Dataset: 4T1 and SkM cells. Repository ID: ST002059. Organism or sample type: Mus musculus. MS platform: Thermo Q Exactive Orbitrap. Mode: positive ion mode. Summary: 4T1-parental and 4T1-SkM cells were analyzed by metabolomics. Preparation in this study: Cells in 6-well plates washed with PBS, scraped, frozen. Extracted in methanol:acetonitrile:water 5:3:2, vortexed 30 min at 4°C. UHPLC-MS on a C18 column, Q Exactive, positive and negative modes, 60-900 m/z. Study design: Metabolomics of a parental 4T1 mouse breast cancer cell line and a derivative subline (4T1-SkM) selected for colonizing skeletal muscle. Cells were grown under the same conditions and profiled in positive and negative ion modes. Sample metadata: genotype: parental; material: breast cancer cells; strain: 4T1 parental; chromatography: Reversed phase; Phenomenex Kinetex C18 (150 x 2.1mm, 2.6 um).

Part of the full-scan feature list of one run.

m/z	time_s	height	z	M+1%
233.078	125	6.2e3	-	-
258.113	125	5.8e3	-	-
516.294	125	5.6e3	-	-
231.120	125	3.8e3	-	-
279.232	125	2.9e3	-	-
272.258	125	2.2e3	-	-
256.152	125	1.9e3	-	-
846.442	126	3.5e5	1	56
453.167	126	3.1e5	1	27
531.273	126	2.0e5	-	-
851.397	126	1.0e5	-	-
488.300	126	4.3e4	-	-
211.169	126	1.9e4	-	-
304.248	126	1.7e4	-	-
505.180	126	1.2e4	-	-
474.248	126	1.0e4	-	-
171.138	126	9.9e3	-	-
497.125	126	9.8e3	-	-
299.183	126	7.4e3	-	-
255.149	126	2.8e3	-	-
411.180	126	2.5e3	-	-
277.143	126	2.3e3	-	-
333.203	126	2.0e3	-	-
255.195	126	5.0e3	-	-
298.246	126	2.5e3	-	-
127.112	126	2.0e3	-	-
345.311	126	1.4e3	-	-
172.170	127	2.5e5	1	10
344.269	127	4.2e3	-	-
358.295	127	1.8e3	-	-
443.206	127	1.1e4	-	-
316.284	127	4.3e3	-	-
465.188	127	3.3e3	-	-
315.216	127	2.5e3	-	-
104.024	127	2.3e3	-	-
325.256	127	2.2e3	-	-
196.170	128	5.8e3	-	-
209.190	128	4.1e3	-	-
346.259	128	3.6e3	-	-
305.172	128	3.5e3	-	-
328.248	128	2.9e3	-	-
65.019	128	2.2e3	-	-
166.086	128	1.6e3	-	-
256.227	128	2.8e4	-	-
502.279	128	6.9e3	-	-
457.221	128	5.0e3	-	-
351.214	128	4.5e3	-	-
251.200	128	3.8e3	-	-
268.227	128	2.7e3	-	-
239.201	128	1.6e3	-	-
135.117	128	1.4e3	-	-
151.131	129	3.1e3	-	-
136.076	129	1.7e3	-	-
195.088	129	1.7e3	-	-
82.998	129	1.4e3	-	-
302.232	129	2.6e4	-	-
307.188	129	2.6e4	-	-
337.104	129	1.4e4	-	-
285.206	129	1.2e4	-	-
263.200	129	1.0e4	-	-
330.264	129	7.3e3	-	-
377.268	129	4.7e3	-	-
243.084	129	4.0e3	-	-
329.231	129	3.8e3	-	-
98.919	129	2.5e3	-	-
123.971	129	2.3e3	-	-
281.174	129	1.9e3	-	-
216.923	129	1.8e3	-	-
315.253	129	1.8e3	-	-
376.305	130	2.8e4	-	-
367.332	130	2.2e4	-	-
233.111	130	8.0e3	-	-
217.162	130	3.9e3	-	-
314.269	130	3.6e3	-	-
332.279	130	2.3e5	1	18
113.071	130	4.8e4	-	-
354.261	130	4.6e4	-	-
310.235	130	1.8e4	-	-
85.076	130	7.3e3	-	-
281.081	130	6.5e3	-	-
398.287	130	6.1e3	-	-
99.055	130	5.0e3	-	-
270.242	130	4.9e3	-	-
106.086	130	4.1e3	-	-
84.066	130	3.1e3	-	-
198.004	130	3.0e3	-	-
227.175	130	2.1e3	-	-
126.066	130	1.7e3	-	-
209.154	131	2.1e4	-	-
230.211	131	1.7e4	-	-
274.237	131	9.7e3	-	-
299.258	131	7.2e3	-	-
279.159	131	6.5e3	-	-
149.023	131	5.1e3	-	-
125.084	131	3.7e3	-	-
281.211	131	1.6e3	-	-
165.127	131	1.6e3	-	-
327.253	131	1.4e3	-	-
182.009	131	2.0e4	-	-
186.185	131	1.2e4	-	-
